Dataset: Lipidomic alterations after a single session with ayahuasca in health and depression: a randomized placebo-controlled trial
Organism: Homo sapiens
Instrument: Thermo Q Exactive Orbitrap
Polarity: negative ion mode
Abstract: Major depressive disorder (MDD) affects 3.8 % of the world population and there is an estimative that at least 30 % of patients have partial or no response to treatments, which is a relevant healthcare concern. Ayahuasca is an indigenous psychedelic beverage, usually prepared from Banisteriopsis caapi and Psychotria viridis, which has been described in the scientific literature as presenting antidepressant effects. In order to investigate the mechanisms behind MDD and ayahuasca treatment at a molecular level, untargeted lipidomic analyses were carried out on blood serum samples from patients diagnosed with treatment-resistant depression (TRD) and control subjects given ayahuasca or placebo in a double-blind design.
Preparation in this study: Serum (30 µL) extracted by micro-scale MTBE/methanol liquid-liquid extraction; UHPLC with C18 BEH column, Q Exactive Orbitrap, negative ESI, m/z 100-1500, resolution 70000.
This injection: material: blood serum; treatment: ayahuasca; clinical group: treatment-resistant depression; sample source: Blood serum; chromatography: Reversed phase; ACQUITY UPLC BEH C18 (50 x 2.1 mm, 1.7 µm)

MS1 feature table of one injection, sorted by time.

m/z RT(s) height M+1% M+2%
145.098 301 8.6e4 - -
186.114 302 9.7e4 - -
141.011 303 2.6e5 - -
241.145 303 1.4e5 - -
216.920 303 1.2e5 - -
241.181 303 1.2e5 - -
122.033 303 9.7e4 - -
168.030 304 1.3e5 - -
140.973 304 1.0e5 - -
300.081 304 8.2e4 - -
163.040 306 8.8e4 - -
552.331 307 2.7e5 39 -
116.921 307 9.1e4 - -
274.962 307 9.0e4 - -
140.986 307 8.6e4 - -
492.246 308 8.5e4 - -
578.346 309 1.5e5 - -
465.342 309 1.5e5 - -
300.263 309 1.0e5 - -
141.022 309 3.0e5 - -
216.917 309 1.7e5 - -
283.192 309 8.6e4 - -
140.972 310 1.5e5 - -
259.155 310 9.2e4 - -
316.924 310 8.9e4 - -
844.607 310 8.7e4 - -
465.280 311 1.3e5 - -
418.913 311 1.1e5 - -
411.161 311 1.0e5 - -
329.161 311 9.9e4 - -
255.124 311 9.6e4 - -
415.234 311 9.2e4 - -
142.012 311 8.3e4 - -
624.236 312 1.1e5 - -
205.160 312 9.7e4 - -
295.264 312 9.1e4 - -
681.296 312 2.3e5 65 -
375.275 312 1.1e5 - -
816.577 313 4.1e5 - -
365.246 313 3.1e5 - -
671.268 313 2.8e5 32 -
698.287 313 2.2e5 - -
367.244 313 1.4e5 - -
616.326 313 1.2e5 - -
568.949 313 9.3e4 - -
286.951 313 9.1e4 - -
183.005 314 1.0e5 - -
245.103 315 9.1e4 - -
147.014 315 8.6e4 - -
141.022 316 2.9e5 - -
161.046 316 8.7e4 - -
457.998 317 1.2e5 - -
217.091 318 1.3e5 - -
274.962 318 8.6e4 - -
217.013 319 3.1e5 - -
381.337 319 1.5e5 - -
356.977 319 9.0e4 - -
387.203 319 8.5e4 - -
155.108 320 9.0e4 - -
377.182 320 8.3e4 - -
149.061 321 9.4e4 - -
517.004 321 8.3e4 - -
361.187 321 8.3e4 - -
391.316 322 1.2e5 - -
175.097 322 9.7e4 - -
357.192 323 9.1e4 - -
157.994 324 1.2e5 - -
211.931 324 9.3e4 - -
568.948 324 9.1e4 - -
134.865 324 1.9e5 - -
218.963 324 1.3e5 - -
140.913 324 1.3e5 - -
301.166 324 8.7e4 - -
510.328 325 2.0e5 - -
213.026 325 1.8e5 - -
282.971 325 1.6e5 - -
299.150 325 1.3e5 - -
431.030 325 1.0e5 - -
259.119 325 9.9e4 - -
392.265 326 2.5e5 - -
379.252 326 2.1e5 - -
453.289 326 1.9e5 - -
389.492 326 1.8e5 - -
531.284 326 1.8e5 - -
116.929 326 1.7e5 - -
267.233 326 1.6e5 - -
532.981 326 1.5e5 - -
159.975 326 1.4e5 - -
280.236 326 1.3e5 - -
440.251 326 1.2e5 - -
413.220 326 1.2e5 - -
425.054 326 1.0e5 - -
318.037 326 1.0e5 - -
298.156 326 9.6e4 - -
301.129 326 9.6e4 - -
403.197 326 9.6e4 - -
217.108 326 9.3e4 - -
490.873 326 9.2e4 - -
343.037 326 8.9e4 - -
452.072 326 8.7e4 - -
